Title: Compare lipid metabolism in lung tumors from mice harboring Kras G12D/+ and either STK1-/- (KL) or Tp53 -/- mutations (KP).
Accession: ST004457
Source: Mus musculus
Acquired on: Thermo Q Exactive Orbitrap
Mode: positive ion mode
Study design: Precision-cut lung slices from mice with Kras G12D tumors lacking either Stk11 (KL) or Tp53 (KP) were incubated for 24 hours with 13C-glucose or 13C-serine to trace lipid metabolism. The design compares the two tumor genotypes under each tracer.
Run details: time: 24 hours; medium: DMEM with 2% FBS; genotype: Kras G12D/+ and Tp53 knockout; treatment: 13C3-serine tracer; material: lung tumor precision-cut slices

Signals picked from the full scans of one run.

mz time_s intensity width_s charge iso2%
834.600 724 1.8e7 5 1 22
790.573 725 1.4e8 4 1 13
718.574 725 1.3e8 5 1 10
1518.145 725 4.9e7 4 1 43
520.508 725 4.7e7 5 1 8
1524.136 725 2.1e7 4 1 -
1492.130 725 1.9e7 5 1 -
1450.121 725 1.8e7 4 1 -
1476.096 725 9.0e6 5 1 44
538.519 726 2.9e7 6 1 10
756.550 726 1.3e7 8 1 -
734.569 727 3.8e9 8 1 11
1468.130 728 7.1e8 6 1 43
1482.089 729 4.8e7 5 1 -
1500.136 729 5.4e7 6 1 54
748.526 730 1.6e8 6 1 13
766.573 731 1.8e8 6 1 -
692.522 731 1.4e7 6 1 13
792.589 731 4.3e7 11 1 -
704.558 731 8.5e6 6 1 -
1458.089 732 7.7e7 5 1 44
1476.136 732 2.0e7 5 1 53
772.584 732 1.6e7 6 1 -
1472.047 732 1.2e7 5 1 76
724.527 733 6.8e8 6 1 11
742.573 733 1.0e8 5 1 -
1448.048 733 4.4e7 4 1 47
1503.154 733 2.2e7 5 - -
1526.149 733 1.3e7 13 1 -
757.621 733 9.0e6 7 - -
1494.147 734 9.2e7 7 1 -
706.574 734 8.1e6 6 1 -
768.589 734 2.0e8 6 1 12
1424.047 734 9.3e6 5 1 59
700.527 735 9.9e7 6 1 8
1484.105 735 5.0e7 6 1 64
1528.166 735 2.3e7 5 1 48
774.542 735 2.2e7 7 1 14
744.590 735 9.9e7 7 1 12
1496.153 735 4.3e7 7 1 11
1504.163 735 1.9e7 6 1 35
1451.063 735 1.1e7 7 1 17
760.584 736 2.1e9 7 1 12
1520.162 736 1.5e8 5 1 44
1461.104 736 1.7e7 8 1 25
726.543 737 1.7e8 7 - -
728.549 737 2.1e7 7 1 4
818.605 737 1.2e7 8 1 19
1478.114 738 1.3e7 5 1 57
1570.177 738 1.2e7 10 1 -
1510.120 738 1.2e7 7 1 60
718.538 738 1.7e8 6 1 13
727.546 738 7.9e7 7 - -
750.543 739 1.3e8 6 1 -
702.543 739 3.3e7 5 1 8
733.621 739 1.9e7 6 1 30
542.541 739 7.9e6 5 1 -
540.535 740 2.0e7 5 1 -
783.636 740 1.7e7 6 1 15
794.605 741 1.1e8 5 1 13
770.605 741 2.7e7 12 1 -
1594.177 741 8.5e6 4 1 -
834.600 742 2.4e8 5 1 -
752.559 742 4.9e7 5 1 16
1547.180 742 9.6e6 8 - -
947.779 743 3.8e7 8 1 22
803.631 743 3.6e7 5 1 16
944.769 743 2.2e7 8 1 30
714.618 743 5.4e7 8 1 14
792.553 744 2.0e8 5 1 22
812.654 744 5.4e7 13 1 19
795.627 744 2.7e7 13 1 18
1545.165 744 9.3e6 5 1 -
748.584 745 7.0e7 10 1 12
810.600 745 7.1e8 6 1 14
1620.193 745 1.5e7 4 1 62
1596.193 746 3.0e7 5 1 56
1572.192 746 2.2e7 7 1 52
1578.144 746 1.5e7 5 1 54
721.581 747 1.2e7 4 1 -
786.600 747 9.1e8 8 1 13
768.553 747 4.2e8 7 1 17
1528.168 747 3.3e7 5 1 47
1554.144 747 1.8e7 6 1 57
1536.097 747 1.7e7 5 1 62
1486.120 747 1.6e7 6 1 57
718.574 748 1.0e9 7 1 -
809.652 748 6.5e7 9 1 15
1504.167 748 5.9e7 6 1 53
1436.141 748 4.6e7 5 1 -
1452.136 748 1.0e7 8 1 -
1462.119 748 8.6e6 6 1 -
1512.096 749 1.4e7 4 1 48
627.534 749 7.6e6 7 - -
744.553 750 2.1e8 7 1 15
1438.153 750 3.3e7 7 1 -
738.542 750 1.4e7 8 1 -
1507.182 750 1.6e7 7 1 15
676.527 751 4.3e7 6 1 9
728.559 751 8.1e6 6 1 15
720.588 752 6.5e8 7 1 10
1440.168 752 1.8e7 6 1 30
836.615 752 6.9e7 6 1 15
794.569 754 4.6e7 6 1 21
774.600 754 4.5e7 7 1 11
737.584 754 1.5e7 5 1 11
779.631 755 6.8e7 6 1 12
550.628 755 1.6e7 10 - -
733.557 755 8.3e6 9 - -
744.589 756 1.7e8 6 1 -
829.647 756 2.3e7 5 1 17
873.764 756 2.0e7 16 1 16
702.543 757 4.7e8 6 1 -
1404.079 757 2.0e7 4 1 41
754.564 757 1.7e7 4 1 -
1454.095 757 8.6e6 4 1 48
870.754 758 1.9e7 18 1 -
706.539 759 1.8e7 6 1 11
746.605 760 3.0e8 6 1 10
862.631 760 1.1e7 16 1 -
812.615 760 2.3e8 6 1 13
663.453 760 1.7e8 5 1 10
704.558 760 8.6e7 5 1 10
770.569 760 6.2e7 5 1 18
818.605 760 3.1e7 5 1 -
680.480 760 1.6e7 5 1 10
608.524 760 1.0e7 7 1 12
759.637 761 1.2e8 6 1 15
776.558 761 1.5e8 6 1 -
796.621 761 7.8e7 6 1 14
682.540 762 3.1e7 6 1 11
755.578 762 2.2e7 5 1 8
548.540 762 1.9e7 5 1 11
566.550 762 1.6e7 5 1 9
762.600 765 8.1e8 7 1 12
1524.194 765 2.2e7 5 1 47
720.554 765 1.4e7 6 1 15
784.583 765 9.4e6 8 1 -
824.615 765 7.8e6 6 1 19
794.605 765 8.8e7 6 1 -
794.708 765 2.5e7 6 1 12
820.621 766 2.2e7 8 1 -
1514.151 766 1.3e7 5 1 51
800.615 766 1.2e7 9 1 16
752.559 766 3.7e8 6 1 -
778.574 766 4.7e7 10 1 13
1504.110 766 1.0e7 5 1 73
558.509 768 2.7e7 5 1 8
658.540 768 2.6e7 6 1 11
732.590 768 1.3e7 7 1 -
728.558 768 7.1e7 7 1 6
523.472 768 6.5e7 5 1 6
770.605 768 3.6e7 8 1 -
581.599 768 8.2e6 5 1 8
599.610 768 8.2e6 5 1 9
822.637 769 1.7e7 7 1 -
796.620 769 7.5e7 6 - -
1550.209 769 7.9e6 6 1 48
785.653 770 1.2e8 6 1 14
634.540 770 2.4e7 5 1 10
754.573 770 1.0e8 6 1 12
772.621 771 3.9e7 10 1 12
730.575 771 1.4e7 7 - -
788.616 772 6.9e8 7 1 13
746.569 772 2.9e8 6 1 16
1576.224 772 1.8e7 5 1 50
1492.130 772 8.0e6 4 1 50
605.550 773 8.2e6 6 - -
838.631 773 8.3e7 12 1 15
808.666 773 1.5e7 6 1 26
1599.276 773 1.1e7 5 1 56
796.585 774 6.8e7 7 1 25
811.668 775 1.1e9 8 1 17
761.652 776 1.2e7 7 1 34
833.650 777 1.3e7 8 1 -
549.487 778 5.8e7 6 1 7
584.524 778 4.8e7 6 1 7
568.566 778 8.2e6 6 1 -
831.694 780 2.2e7 7 1 15
828.691 780 1.1e7 5 1 17
773.652 780 1.7e7 6 1 13
658.540 781 8.1e7 6 1 10
772.584 781 2.1e7 8 1 14
757.707 782 1.4e7 9 - -
641.513 782 8.6e6 6 - -
787.668 782 1.4e7 7 1 28
814.631 783 1.4e8 8 1 13
849.764 784 8.0e7 16 1 16
846.754 784 7.1e7 16 - -
848.760 784 1.4e7 15 - -
790.559 784 8.4e6 28 - -
847.757 785 4.2e7 15 - -
837.684 785 2.3e7 9 1 17
776.616 785 9.8e6 8 1 14
634.540 786 1.1e8 6 1 10
617.513 786 2.4e7 6 1 10
704.558 786 1.4e7 7 1 9
599.503 786 1.3e7 6 1 7
798.637 786 8.2e6 12 1 -
746.605 788 6.9e7 7 1 8
822.600 788 9.6e6 8 - -
864.647 789 1.8e7 10 1 19
610.540 789 2.0e8 5 1 8
644.597 789 6.1e7 6 1 11
626.586 789 4.4e7 6 1 10
684.555 789 2.8e7 6 1 12
925.786 789 2.6e7 20 1 -
822.636 789 9.8e6 12 1 -
575.503 790 1.0e8 5 1 8
799.668 790 4.4e7 12 1 13
873.764 790 2.5e7 16 - -
615.495 790 1.2e7 5 1 5
593.513 790 8.5e6 5 1 11
840.647 791 2.5e7 10 1 17
923.780 792 1.4e8 20 1 -
920.770 792 1.1e8 20 1 27
973.795 792 2.6e7 18 1 -
874.767 792 1.4e7 16 - -
790.692 792 8.3e6 16 1 -
748.621 792 4.7e7 7 1 12
816.693 792 2.5e7 6 - -
970.785 792 2.1e7 17 1 27
870.754 792 1.4e7 17 1 -
802.632 792 1.0e7 7 1 -
565.566 793 1.7e7 5 1 7
730.574 794 8.8e7 7 1 10
660.556 794 4.1e7 6 1 10
780.590 795 5.5e7 7 1 11
824.652 795 2.7e7 8 1 15
772.621 795 1.8e7 8 1 -
825.683 795 1.0e7 7 1 17
664.623 796 8.9e6 6 1 17
784.666 797 4.8e7 5 1 28
568.534 797 1.4e7 5 1 9
603.571 797 1.3e7 5 1 9
848.615 797 9.9e6 6 1 21
766.655 798 1.3e7 5 1 36
636.556 798 6.3e7 6 1 9
890.662 798 1.9e7 6 1 15
774.637 799 2.1e7 6 1 14
601.519 799 2.1e7 5 1 10
732.590 799 1.7e7 6 1 14
804.590 799 1.2e7 6 1 -
782.606 800 1.3e7 6 1 15
809.650 800 1.1e7 5 1 -
787.668 800 5.6e8 6 1 19
690.618 800 1.8e7 17 1 16
810.682 801 4.7e7 5 1 24
792.670 801 1.3e7 5 1 27
771.637 801 9.3e6 7 1 11
1600.345 803 9.4e6 5 1 77
813.684 803 1.5e9 9 1 18
822.739 804 3.0e7 8 1 15
576.571 804 1.0e7 6 1 10
594.581 804 9.1e6 7 1 12
1626.361 804 2.9e7 5 1 67
835.665 806 2.8e7 13 1 -
790.632 806 2.3e7 8 1 14
627.641 809 2.1e7 5 1 9
866.663 809 2.1e7 14 1 18
609.630 809 1.6e7 5 1 9
586.540 811 2.1e8 5 1 8
591.495 811 1.8e7 5 1 8
569.514 811 1.7e7 5 1 6
551.503 811 3.7e8 5 1 7
816.647 811 3.2e7 9 1 -
836.697 813 1.2e7 6 1 23
824.652 813 9.8e6 9 - -
786.682 813 8.5e6 5 1 65
602.587 815 3.0e7 6 1 9
620.597 816 3.4e7 6 1 9
830.707 816 1.7e7 5 1 19
899.780 816 2.4e8 17 1 18
839.699 816 2.0e8 7 1 20
896.770 816 1.6e8 19 1 24
904.735 816 7.7e6 19 1 20
812.697 817 1.1e7 5 - -
642.545 818 4.7e7 6 1 6
625.519 818 1.1e7 6 1 -
798.682 819 1.1e7 5 1 24
646.613 820 3.1e8 6 1 12
628.602 820 2.3e8 6 1 12
612.556 820 8.1e7 6 1 8
577.519 820 7.6e7 6 1 9
789.684 820 5.7e7 6 1 48
668.595 820 1.9e7 6 1 12
842.663 822 2.6e7 12 1 -
815.699 824 1.9e8 7 1 43
801.684 824 1.2e8 8 1 18
824.616 824 7.5e6 7 1 -
686.571 825 2.4e7 6 1 10
618.545 825 7.2e7 5 1 8
601.519 825 3.5e7 5 1 -
644.561 827 7.1e7 6 1 10
627.534 827 2.1e7 10 1 10
866.663 827 8.1e6 7 1 -
666.639 828 2.4e7 6 1 11
655.603 828 2.1e7 6 1 10
850.632 828 1.2e7 7 1 19
827.699 828 2.3e7 14 1 15
594.545 830 8.9e6 5 1 7
662.571 832 6.5e7 6 1 11
892.678 832 1.8e7 8 1 16
645.545 832 1.4e7 5 1 9
672.628 832 9.5e6 8 1 15
956.864 832 8.1e6 24 - -
949.795 834 6.2e7 19 1 19
946.785 834 4.5e7 34 1 -
620.561 834 4.4e7 6 1 9
740.676 834 2.8e7 10 1 12
603.534 834 4.6e7 8 1 8
868.679 834 2.6e7 8 1 15
638.571 836 6.1e7 9 1 8
948.792 836 1.2e7 32 - -
877.725 837 8.4e6 13 1 24
596.561 838 1.5e7 5 1 9
634.613 838 1.1e7 7 1 10
880.734 838 9.7e6 13 1 15
876.783 838 1.4e8 14 1 -
648.628 838 5.9e7 6 1 43
616.602 838 8.7e6 6 1 11
593.597 840 1.3e7 6 1 8
872.770 841 2.8e8 13 1 23
875.779 841 2.6e8 14 - -
794.686 841 5.5e7 5 1 27
834.679 841 2.0e7 5 1 28
878.789 841 9.3e6 13 1 14
812.697 841 1.9e8 5 1 30
646.576 842 1.4e7 5 1 12
632.633 842 8.6e6 5 1 25
837.764 842 7.8e6 19 1 -
629.550 842 7.6e6 6 1 11
918.694 843 1.0e7 7 1 19
631.603 843 1.5e7 6 1 11
803.700 844 9.5e6 7 1 36
838.712 844 2.3e7 6 1 19
815.700 846 1.2e9 8 1 21
837.681 846 2.6e7 10 1 18
1630.392 847 1.4e7 5 1 85
841.715 850 1.8e8 9 1 17
622.613 851 9.5e7 6 1 19
604.602 851 8.6e7 6 1 18
799.749 851 2.0e7 20 1 18
796.738 852 1.1e7 20 1 -
716.633 854 2.6e7 15 1 -
555.534 854 1.2e7 6 1 -
637.662 854 2.4e7 6 1 12
655.672 855 3.2e7 6 1 12
648.629 857 4.0e8 7 1 14
630.618 857 3.2e8 7 1 13
670.610 857 2.0e7 12 1 12
1296.251 857 9.8e6 5 1 53
878.816 859 5.3e7 21 - -
928.832 859 1.1e7 20 1 -
802.632 859 8.2e6 8 1 21
890.722 859 7.9e6 13 1 -
814.713 859 2.7e7 6 - -
816.718 859 1.6e7 5 1 12
881.826 860 5.8e7 21 1 23
844.678 860 2.3e7 15 1 13
614.572 860 3.7e7 6 1 8
931.842 860 7.6e6 31 1 -
579.534 861 5.8e7 6 1 6
879.820 861 3.4e7 21 1 -
925.795 863 1.1e8 18 1 20
922.786 863 8.0e7 19 1 24
537.524 863 4.3e7 6 1 7
555.534 863 3.2e7 6 1 8
766.691 863 3.1e7 21 1 14
908.806 863 8.3e6 20 - -
572.561 863 2.8e7 6 1 7
826.713 866 9.3e6 6 1 23
666.618 867 1.3e8 16 1 12
840.707 867 3.9e7 13 - -
671.573 867 8.2e6 16 1 19
817.715 870 1.2e8 8 1 57
674.644 870 6.6e7 7 1 14
656.634 870 4.4e7 7 1 13
625.632 870 2.5e7 6 - -
624.629 871 3.2e7 6 - -
626.635 871 2.6e7 6 1 8
640.587 871 2.9e7 7 1 9
605.550 871 2.2e7 7 1 8
668.654 873 2.7e7 6 1 14
852.647 873 2.2e7 7 1 19
598.577 874 1.6e7 6 1 8
829.715 874 4.0e7 8 1 18
581.550 874 1.4e7 6 1 9
563.539 874 1.2e7 7 1 -
952.833 874 1.1e7 21 1 -
844.734 874 9.8e6 9 1 22
650.644 876 1.1e8 6 1 46
694.670 878 7.9e6 6 1 14
636.629 878 4.1e7 6 1 15
618.618 878 3.5e7 6 1 13
894.695 878 2.3e7 9 1 -
646.577 878 1.3e7 7 1 -
975.811 879 1.2e7 20 1 -
672.592 879 9.7e6 6 1 8
955.843 880 9.9e6 22 1 -
